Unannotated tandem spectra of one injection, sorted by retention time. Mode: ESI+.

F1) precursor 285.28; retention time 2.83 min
strong (>30%): 285.28
medium (5-30%): 65.15 97.10 103.07 122.88 125.10 129.09 131.11 138.05 145.12 161.05 187.17 188.18 188.94 201.18 207.00 207.47 208.10 209.11 213.33 215.05 221.14 229.12 229.22 236.99 242.65 246.90 247.24 250.11 265.14 274.20 283.24 285.12 285.18 285.33 285.61

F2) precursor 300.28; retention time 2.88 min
strong (>30%): 300.28
medium (5-30%): 171.63 223.10 257.25 261.55 298.23
weak (<5%): 63.63 85.30 140.14 141.15 151.96 155.98 164.97 167.07 179.03 180.52 201.51 209.15 214.16 223.03 225.00 225.07 230.56 231.00 235.16 235.97 236.08 239.24 242.19 244.48 264.18 265.19 269.09 281.16 298.15 300.20

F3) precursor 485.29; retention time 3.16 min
strong (>30%): 163.11 191.03 219.03 219.10 244.11 274.12 302.59 319.24 320.81 360.26 374.14 401.25 409.27 412.31 413.27 414.68 417.82 419.99 420.55 435.43 436.29 444.01 447.74 448.30 466.20 466.31 470.29 482.40 483.24 483.31 485.26 485.42

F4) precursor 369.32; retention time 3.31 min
strong (>30%): 369.32
medium (5-30%): 278.25
weak (<5%): 115.09 137.13 147.12 161.07 161.87 176.00 180.92 193.13 194.94 199.17 220.91 232.93 245.12 251.30 266.91 277.44 279.26 281.15 287.16 294.95 303.25 305.93 306.02 318.83 320.27 321.13 321.26 329.63 334.15 335.61 341.53 350.90 352.73 369.25

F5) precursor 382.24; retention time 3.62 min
strong (>30%): 382.24
medium (5-30%): 318.24 319.24 380.25
weak (<5%): 109.05 124.05 148.07 149.08 238.90 239.13 260.21 262.65 274.90 274.98 281.14 283.10 288.23 290.20 302.18 320.24 326.53 328.07 331.05 332.22 337.91 339.17 342.77 364.22 370.79 376.22 379.42 379.94 380.29 381.87 382.14 382.39

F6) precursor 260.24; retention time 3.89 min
strong (>30%): 258.28 260.24
medium (5-30%): 109.10 132.11 133.09 134.95 144.08 162.97 170.86 177.97 178.99 179.96 180.94 188.14 204.72 205.10 209.12 215.55 216.03 216.94 218.62 218.94 219.94 231.60 247.62 256.88 260.09 260.14

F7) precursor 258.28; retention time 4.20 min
strong (>30%): 258.28
medium (5-30%): 134.95 178.94 180.95 197.97 219.94 225.92 237.61 256.26
weak (<5%): 101.95 121.10 135.12 138.08 141.60 153.42 162.97 164.94 165.17 179.96 180.98 181.06 189.17 195.96 204.08 205.08 206.92 208.09 216.93 217.08 228.90 230.89 235.94 254.85 256.29 257.99 258.23

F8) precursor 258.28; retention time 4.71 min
strong (>30%): 258.28
medium (5-30%): 98.77 101.95 135.12 146.06 151.11 170.02 178.99 179.95 179.96 196.00 198.13 198.94 207.18 212.42 214.61 215.98 219.65 224.56 234.94 236.92 244.90 256.26 258.08
weak (<5%): 189.16 219.14 224.44

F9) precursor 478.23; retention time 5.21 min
strong (>30%): 478.23
weak (<5%): 121.06 124.93 165.08 177.11 186.93 217.08 227.05 292.93 301.89 317.23 319.23 348.17 364.19 364.37 386.02 395.48 398.21 402.26 403.19 415.20 430.25 441.29 446.30 447.10 458.66 464.46 475.26 476.28 476.31 478.11 478.16 478.46

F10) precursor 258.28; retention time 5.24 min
strong (>30%): 258.28
medium (5-30%): 136.41 142.92 218.94 256.27 256.30
weak (<5%): 92.05 111.09 132.94 133.10 135.14 182.08 189.16 193.16 200.93 207.18 207.53 217.09 217.42 219.00 229.61 239.00 252.96 258.24

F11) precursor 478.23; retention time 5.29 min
strong (>30%): 478.23
weak (<5%): 200.88 219.15 285.72 307.94 320.96 356.69 413.23 432.11 434.23 442.27 476.13 476.56 478.43

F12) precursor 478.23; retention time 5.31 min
strong (>30%): 478.23
weak (<5%): 166.00 181.05 187.07 280.09 306.15 360.84 377.94 400.18 425.04

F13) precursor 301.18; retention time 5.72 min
strong (>30%): 301.17
medium (5-30%): 119.07 133.61 173.10 176.16 234.91 241.19 258.06
weak (<5%): 280.92

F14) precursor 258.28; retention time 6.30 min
strong (>30%): 258.28
medium (5-30%): 190.17 240.27 256.26 256.30
weak (<5%): 135.05 151.11 173.80 181.16 189.17 191.94 195.17 198.93 201.18 215.99 216.93 217.08 218.90 238.46 250.91 256.41 258.41

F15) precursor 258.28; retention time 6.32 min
strong (>30%): 256.30 258.28
medium (5-30%): 145.10 161.13 165.17 188.09 189.16 201.95 219.92 224.16 225.54 238.17 257.95 258.31
weak (<5%): 119.09 123.08 133.07 147.12 176.95 188.97 196.95 258.24

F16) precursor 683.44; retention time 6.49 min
strong (>30%): 683.43
weak (<5%): 158.96 177.12 178.52 210.12 211.13 226.95 243.12 285.16 294.94 329.21 331.19 371.16 372.17 410.28 443.07 469.32 473.76 476.44 523.80 543.28 549.03 554.77 556.77 571.53 574.76 591.75 597.27 605.74 642.25 651.90 664.01 680.34 680.41 681.63 683.59

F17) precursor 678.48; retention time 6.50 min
strong (>30%): 155.06 240.99 277.15 305.23 308.96 555.00 661.46 678.48
medium (5-30%): 171.00 183.10 230.05 288.91 330.24 385.31 456.15 490.91 617.43 632.56 657.54

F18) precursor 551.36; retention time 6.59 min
strong (>30%): 551.35
medium (5-30%): 465.24
weak (<5%): 167.93 170.09 179.09 184.10 218.07 227.12 229.12 235.10 242.28 287.16 303.14 396.80 410.82 439.80 466.25 475.71 492.20 507.29 551.43 551.50 551.61

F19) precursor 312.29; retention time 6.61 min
strong (>30%): 280.26
medium (5-30%): 70.18 91.06 109.06 114.97 143.15 151.12 156.15 161.13 184.17 189.16 190.17 198.19 201.02 220.03 220.88 231.05 234.03 235.10 238.25 245.05 273.29 273.89 279.66 281.27 281.99 282.26 312.13 312.29

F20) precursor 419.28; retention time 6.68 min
strong (>30%): 419.28
medium (5-30%): 419.18
weak (<5%): 112.05 143.03 147.03 155.09 200.89 219.10 230.92 233.15 234.90 245.80 254.04 273.11 285.11 301.15 320.23 333.20 340.12 343.76 348.87 353.05 389.84 398.23 401.19 401.24 403.23 404.27 417.23 417.28 419.35

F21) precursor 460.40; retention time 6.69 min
strong (>30%): 84.19 127.04 188.09 199.09 243.12 260.01 266.91 362.90 377.19 418.02 421.96 424.26 441.32 460.40
medium (5-30%): 212.01 221.03 337.16 338.18

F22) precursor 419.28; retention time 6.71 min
strong (>30%): 419.28
medium (5-30%): 419.18
weak (<5%): 132.99 145.84 147.94 155.07 180.08 262.19 265.96 270.05 286.31 293.13 299.05 331.16 334.55 341.21 372.53 375.95 379.19 381.76 391.56 392.97 401.23 411.95 413.67 419.39

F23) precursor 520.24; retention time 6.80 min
strong (>30%): 520.24
medium (5-30%): 86.97 158.96 178.02 221.45 275.05 292.89 304.90 386.27 390.89 405.35 419.19 434.79 436.45 437.23 440.82 451.50 454.16 454.39 454.87 476.77 489.05 504.77 505.70 517.11 517.37 518.37 518.41 520.33 520.40
weak (<5%): 517.25

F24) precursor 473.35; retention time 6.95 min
strong (>30%): 473.34
medium (5-30%): 55.31 105.05 221.14 258.89 331.17 336.93 373.71 376.18 386.20 395.19 403.05 405.99 416.40 426.87 430.04 433.16 434.83 435.30 448.37 457.21

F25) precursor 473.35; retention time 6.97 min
strong (>30%): 473.35
medium (5-30%): 99.09 135.00 147.08 210.61 217.08 221.99 249.15 301.18 304.01 320.05 331.70 412.50 441.03 451.16 471.35 473.28
weak (<5%): 473.40

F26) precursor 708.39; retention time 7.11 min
strong (>30%): 348.29 382.27 383.27
medium (5-30%): 197.46 206.29 348.24 349.29 350.18 384.27 430.91 571.79 708.37
weak (<5%): 105.11 385.34 575.93 581.77 613.37 619.26 643.50 708.49

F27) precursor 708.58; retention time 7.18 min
strong (>30%): 382.27
medium (5-30%): 348.29 383.27 384.27
weak (<5%): 115.93 133.98 140.96 153.93 158.97 165.64 250.09 297.40 348.17 348.48 349.29 350.30 351.88 376.71 380.22 380.36 382.14 383.89 386.32 388.22 436.19 482.20 517.76 561.28 578.71 591.37 600.91 610.33 708.39 708.50

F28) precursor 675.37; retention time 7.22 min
strong (>30%): 348.29
medium (5-30%): 215.11 256.91 322.22 349.18 349.29 350.18 350.31 350.54 365.17 521.87 602.30
weak (<5%): 226.95

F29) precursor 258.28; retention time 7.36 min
strong (>30%): 258.28
medium (5-30%): 117.09 142.89 142.96 144.91 150.07 161.14 180.99 197.03 203.44 213.92 216.96 219.09 227.60 256.12 256.26 256.30
weak (<5%): 240.27

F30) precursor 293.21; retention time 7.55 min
strong (>30%): 293.21
medium (5-30%): 87.92 111.97 151.08 158.96 269.66 291.20
weak (<5%): 143.05 143.26 154.99 200.11 206.01 226.95 230.93 245.02 249.15 250.22 250.96 273.22 273.57 285.10 291.16 293.16

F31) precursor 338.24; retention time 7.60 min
strong (>30%): 338.25
medium (5-30%): 127.07 154.16 177.09 177.14 191.11 193.12 208.94 232.06 235.13 236.14 237.82 242.92 250.18 264.16 283.92 303.30 319.29 338.29
weak (<5%): 338.35

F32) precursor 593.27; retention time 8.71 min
strong (>30%): 593.27
medium (5-30%): 505.22 506.23 533.26 562.87
weak (<5%): 110.09 176.06 187.00 237.15 263.20 277.14 278.19 321.27 373.90 400.87 414.82 420.22 431.18 447.23 461.24 462.23 490.17 493.26 493.74 504.23 507.22 515.34 519.24 534.25 560.35 563.24 566.27 570.36 591.25 591.36 593.40

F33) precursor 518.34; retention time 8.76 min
strong (>30%): 515.39 518.34
medium (5-30%): 108.50 149.07 158.97 177.61 186.08 189.07 226.95 232.63 242.93 243.94 249.18 278.21 289.92 311.93 376.32 381.31 385.86 405.10 465.81 477.96 494.38 507.34 507.85 509.35 515.87 515.93 516.39 518.02 518.26 518.70

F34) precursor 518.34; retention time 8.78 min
strong (>30%): 515.39 518.34
medium (5-30%): 131.07 157.72 226.95 229.07 243.94 254.14 264.13 299.67 306.66 306.91 311.95 317.85 358.68 362.92 379.90 395.24 396.24 448.91 494.65 495.33 501.37 507.35 515.54 516.39 518.12
weak (<5%): 449.14

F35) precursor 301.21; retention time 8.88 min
strong (>30%): 301.21
medium (5-30%): 118.09 118.77 120.72 145.18 146.12 159.14 183.17 185.89 202.12 202.19 240.23 253.14 257.25 258.25 259.25 276.26 299.31
weak (<5%): 109.10

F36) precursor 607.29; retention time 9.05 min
strong (>30%): 533.25 550.25 607.29
medium (5-30%): 108.84 115.96 119.08 290.11 326.21 336.94 339.29 371.17 431.18 431.37 434.21 446.22 450.25 460.23 461.23 474.21 506.24 507.28 519.23 534.25 535.28 536.27 537.26 551.24 551.27 552.27 561.26 565.11 577.59 579.29 580.27 605.43 607.18

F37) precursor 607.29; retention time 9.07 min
strong (>30%): 533.25 607.29
medium (5-30%): 158.96 229.99 277.18 280.84 320.87 352.13 356.85 358.83 394.42 400.80 432.22 433.24 434.23 435.22 435.27 446.21 447.21 450.24 460.22 462.22 463.21 473.24 492.25 496.82 498.92 503.26 506.22 507.28 534.26 534.56 535.26 550.26 551.26 603.43

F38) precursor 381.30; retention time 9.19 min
strong (>30%): 381.30
medium (5-30%): 109.10 332.96
weak (<5%): 95.08 158.96 226.94 239.23 275.81 290.65 311.12 311.60 333.18 341.28 345.86 350.34 354.08 359.19 365.33 376.87 378.79 381.20 381.38

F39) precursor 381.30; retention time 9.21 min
strong (>30%): 381.30
medium (5-30%): 109.10
weak (<5%): 110.11 127.11 134.09 145.01 172.12 239.25 311.65 324.77 340.87 349.80 361.28 365.34 378.79 378.86 379.25 379.27 381.19 381.23

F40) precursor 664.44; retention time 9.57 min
strong (>30%): 664.44
medium (5-30%): 107.96 158.96 226.95 227.96 243.15 278.21 288.92 305.90 307.20 307.28 320.18 336.80 362.92 369.16 377.20 389.85 404.19 430.92 431.92 457.82 461.25 473.12 499.23 524.81 525.86 532.87 610.87 618.71 635.34 661.45 661.96 662.45 664.05 664.61 664.74

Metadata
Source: Cyanobacteria
MS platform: maXis
Preparation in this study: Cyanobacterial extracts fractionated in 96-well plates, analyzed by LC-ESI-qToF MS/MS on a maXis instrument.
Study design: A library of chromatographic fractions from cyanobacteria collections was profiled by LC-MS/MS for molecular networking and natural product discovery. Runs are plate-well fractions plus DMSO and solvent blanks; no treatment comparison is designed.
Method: LC-ESI-qToF MS/MS, maXis
Study: Cyanobacteria
Accession: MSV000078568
